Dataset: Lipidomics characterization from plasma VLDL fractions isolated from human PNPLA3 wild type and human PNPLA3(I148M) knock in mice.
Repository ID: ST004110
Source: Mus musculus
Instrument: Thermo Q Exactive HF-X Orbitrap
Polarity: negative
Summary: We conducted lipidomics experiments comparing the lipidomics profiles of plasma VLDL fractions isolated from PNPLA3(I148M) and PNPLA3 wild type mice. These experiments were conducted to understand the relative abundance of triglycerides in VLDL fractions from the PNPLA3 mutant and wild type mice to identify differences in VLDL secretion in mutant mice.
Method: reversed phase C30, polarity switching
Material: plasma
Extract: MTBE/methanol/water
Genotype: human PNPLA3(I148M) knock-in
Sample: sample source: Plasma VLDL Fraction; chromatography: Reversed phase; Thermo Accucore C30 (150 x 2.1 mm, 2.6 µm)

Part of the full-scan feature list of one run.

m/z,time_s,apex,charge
400.1958,1524,1.0e5,-
471.2329,1524,9.9e4,-
427.2067,1524,9.8e4,-
455.2022,1524,9.2e4,-
236.1141,1524,9.1e4,-
237.9307,1524,8.7e4,-
327.0930,1524,8.1e4,-
396.8921,1524,8.0e4,-
336.9422,1524,6.7e4,-
441.1357,1525,1.7e5,-
249.0019,1525,1.6e5,-
273.0847,1525,1.4e5,-
361.1849,1525,1.1e5,-
345.1033,1525,8.7e4,-
272.9596,1526,1.3e5,-
250.9812,1526,1.3e5,-
245.0892,1526,9.7e4,-
203.0600,1526,8.0e4,-
475.8096,1526,6.5e4,-
288.9369,1526,1.5e5,-
301.8891,1527,1.2e5,-
231.0483,1527,5.8e4,-
288.1403,1528,6.0e4,-
212.9107,1530,1.4e5,-
248.9495,1530,1.3e5,-
248.9374,1530,7.5e4,-
243.0604,1530,5.5e4,-
259.9363,1532,1.4e5,-
249.0501,1533,1.9e5,-
356.9245,1534,5.7e4,-
218.8778,1535,5.3e4,-
222.8782,1536,1.3e5,-
209.9265,1536,1.2e5,-
220.8775,1536,1.1e5,-
219.8784,1536,1.1e5,-
247.9831,1536,9.3e4,-
224.8800,1536,8.0e4,-
216.8796,1536,7.5e4,-
221.8789,1536,6.2e4,-
224.9484,1538,9.2e4,-
248.8966,1542,1.7e5,-
248.9371,1542,5.7e4,-
204.9567,1544,1.1e5,-
226.9178,1545,5.8e4,-
233.1257,1546,1.2e5,-
390.8714,1547,1.9e5,-
365.8846,1547,1.6e5,-
285.9091,1547,1.3e5,-
274.9608,1547,1.1e5,-
248.9407,1547,9.7e4,-
205.8395,1547,8.9e4,-
372.9019,1549,1.8e5,-
502.8603,1549,7.8e4,-
224.9526,1549,6.0e4,-
249.0496,1550,1.8e5,-
322.8870,1550,4.9e4,-
440.8896,1551,1.0e5,-
434.8725,1552,8.9e4,-
570.8476,1552,7.5e4,-
248.7302,1552,5.4e4,-
476.8606,1552,5.1e4,-
508.8766,1555,8.3e4,-
638.8355,1555,5.0e4,-
203.0600,1557,1.0e5,-
248.9494,1557,8.9e4,-
217.8653,1558,1.7e5,-
209.9266,1558,1.3e5,-
248.9449,1558,9.7e4,-
249.0022,1559,9.2e4,-
248.8972,1561,1.7e5,-
272.8991,1564,6.8e4,-
224.9486,1565,6.7e4,-
303.9139,1566,8.9e4,-
224.9525,1569,5.9e4,-
249.0423,1575,1.7e5,-
249.0018,1576,8.8e4,-
245.9891,1576,4.9e4,-
224.9530,1583,6.2e4,-
248.8971,1589,1.5e5,-
248.9396,1592,8.5e4,-
224.9496,1593,6.7e4,-
248.9495,1594,7.5e4,-
249.0496,1595,1.6e5,-
224.9529,1599,5.2e4,-
248.9448,1600,6.1e4,-
248.9045,1601,1.9e5,-
200.9192,1607,1.5e5,-
249.0018,1610,7.5e4,-
224.9490,1610,6.0e4,-
246.8527,1613,1.1e5,-
258.8782,1613,7.5e4,-
209.9265,1613,6.4e4,-
328.8642,1613,5.0e4,-
249.0068,1618,9.3e4,-
303.9139,1619,1.4e5,-
236.9296,1619,1.2e5,-
324.8691,1619,8.5e4,-
215.8683,1619,8.3e4,-
248.9494,1621,7.5e4,-
202.9180,1624,1.5e5,-
